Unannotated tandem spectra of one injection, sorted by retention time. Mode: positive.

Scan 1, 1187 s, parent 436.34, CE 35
391.10 100
400.23 3
408.95 10
417.01 4
418.00 6
418.79 12

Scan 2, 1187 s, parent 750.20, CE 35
747.55 100

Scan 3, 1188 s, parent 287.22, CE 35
99.12 11
134.83 11
161.15 100
189.07 16
198.98 17
241.15 20
245.93 15
269.16 24
270.41 32
272.05 11

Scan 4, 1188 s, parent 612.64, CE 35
398.04 25
576.98 100
600.26 65

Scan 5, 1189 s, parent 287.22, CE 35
224.92 100
228.95 19
242.31 41

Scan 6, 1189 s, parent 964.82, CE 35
394.37 100

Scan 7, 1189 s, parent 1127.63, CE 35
511.72 30
539.50 100

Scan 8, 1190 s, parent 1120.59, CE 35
738.02 56
884.82 100

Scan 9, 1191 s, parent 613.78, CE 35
310.02 100

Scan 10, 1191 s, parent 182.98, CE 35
141.93 100

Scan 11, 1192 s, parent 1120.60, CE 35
508.22 28
767.46 100
895.80 31

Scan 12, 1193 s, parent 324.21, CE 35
212.16 5
268.19 100

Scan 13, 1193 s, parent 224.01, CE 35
149.92 19
182.97 44
207.14 100
208.08 84
210.23 20

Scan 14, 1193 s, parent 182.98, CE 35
141.89 100
159.74 12
164.83 5

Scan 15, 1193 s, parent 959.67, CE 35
535.01 49
711.05 24
810.62 100

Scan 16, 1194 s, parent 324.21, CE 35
268.14 100

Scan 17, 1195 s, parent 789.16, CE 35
789.44 100

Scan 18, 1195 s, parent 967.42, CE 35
462.76 16
933.20 100

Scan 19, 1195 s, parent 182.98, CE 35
141.86 100
159.77 3
171.60 4

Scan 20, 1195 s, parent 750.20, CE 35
736.71 100

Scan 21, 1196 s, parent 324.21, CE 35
268.21 100

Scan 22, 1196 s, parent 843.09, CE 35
383.18 100

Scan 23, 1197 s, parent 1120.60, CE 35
639.74 37
875.71 100
911.94 22
1031.14 65

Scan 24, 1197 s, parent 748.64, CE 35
251.50 100

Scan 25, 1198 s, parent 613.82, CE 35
192.82 100
494.93 81

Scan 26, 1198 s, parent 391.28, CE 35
148.89 100
149.93 77
168.07 67
261.51 27
345.92 25
359.84 42

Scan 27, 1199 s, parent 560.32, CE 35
305.88 55
541.99 100

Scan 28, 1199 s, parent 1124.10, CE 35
512.86 89
593.20 81
1001.40 100

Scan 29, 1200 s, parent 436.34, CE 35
297.02 11
390.92 27
392.13 100
395.92 13
419.18 5

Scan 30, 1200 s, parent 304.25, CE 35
255.94 8
258.99 21
264.02 46
275.72 10
286.86 100

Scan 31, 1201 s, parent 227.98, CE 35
175.51 5
186.89 100
193.19 4
200.69 7
210.26 11
211.10 4

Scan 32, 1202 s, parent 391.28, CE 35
148.98 100
150.10 36
261.87 31
278.70 13
280.26 11
347.15 18

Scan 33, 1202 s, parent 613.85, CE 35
356.96 100
442.28 22
542.55 47
567.17 30
613.98 77

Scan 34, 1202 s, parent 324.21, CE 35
213.27 6
268.32 28
269.25 100
279.90 5
284.02 4
306.87 6

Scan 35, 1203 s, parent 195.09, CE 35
88.97 13
133.18 21
138.07 100
138.92 3
153.82 10

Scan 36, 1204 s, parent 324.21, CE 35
211.99 6
268.10 32
269.20 100

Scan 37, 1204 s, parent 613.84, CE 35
232.92 100
370.11 88

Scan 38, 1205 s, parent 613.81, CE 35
193.80 100
553.44 62

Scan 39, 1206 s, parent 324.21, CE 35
226.96 9
268.33 37
269.24 100
278.77 6

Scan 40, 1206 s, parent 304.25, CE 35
170.03 36
198.96 32
206.20 46
259.97 12
263.05 45
264.00 22
266.84 66
287.01 100

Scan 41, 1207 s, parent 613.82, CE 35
549.51 100

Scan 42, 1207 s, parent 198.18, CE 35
68.87 46
78.96 37
83.05 63
97.04 90
107.02 43
114.02 100
120.83 63
128.14 58
139.89 40
156.90 74

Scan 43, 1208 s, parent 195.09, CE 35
88.84 13
133.10 9
138.04 100
151.15 5
153.76 9
177.05 12
183.28 7

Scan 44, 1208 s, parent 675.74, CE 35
549.17 54
597.08 15
628.45 100

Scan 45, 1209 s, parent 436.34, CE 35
235.72 4
260.56 5
279.05 7
391.08 100
419.54 6

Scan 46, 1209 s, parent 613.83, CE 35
434.29 100
595.31 50
597.26 47

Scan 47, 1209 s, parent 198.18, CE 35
68.97 39
83.18 29
96.82 66
98.89 25
100.06 88
107.16 64
110.07 42
112.13 35
125.05 31
157.03 100

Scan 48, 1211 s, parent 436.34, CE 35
391.10 100

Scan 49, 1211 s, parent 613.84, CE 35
407.26 100

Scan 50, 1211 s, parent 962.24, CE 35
390.74 61
576.80 100

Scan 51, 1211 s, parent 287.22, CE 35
224.83 95
231.06 34
244.17 100

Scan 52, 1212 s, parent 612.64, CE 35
429.86 100

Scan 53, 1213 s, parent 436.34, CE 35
391.00 100
419.15 4

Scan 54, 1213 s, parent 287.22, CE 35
130.84 29
161.01 24
199.10 76
225.15 26
226.90 53
269.16 100

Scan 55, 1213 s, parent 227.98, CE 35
175.27 8
186.97 100
209.88 9

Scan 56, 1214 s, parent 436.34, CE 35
375.20 9
390.59 4
392.13 100
397.01 6
406.08 6
419.48 17
428.97 7

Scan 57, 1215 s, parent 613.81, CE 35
274.07 31
338.36 13
551.07 20
570.91 100
572.38 22

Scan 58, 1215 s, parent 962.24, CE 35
609.72 66
727.65 100

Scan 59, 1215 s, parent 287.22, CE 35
199.22 28
225.10 44
225.90 25
246.03 100
269.44 17

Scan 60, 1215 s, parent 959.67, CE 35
675.89 82
716.27 100

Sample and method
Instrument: LTQ-FT (Thermo Fisher Scientific)
Sample: a blank or control run
Title: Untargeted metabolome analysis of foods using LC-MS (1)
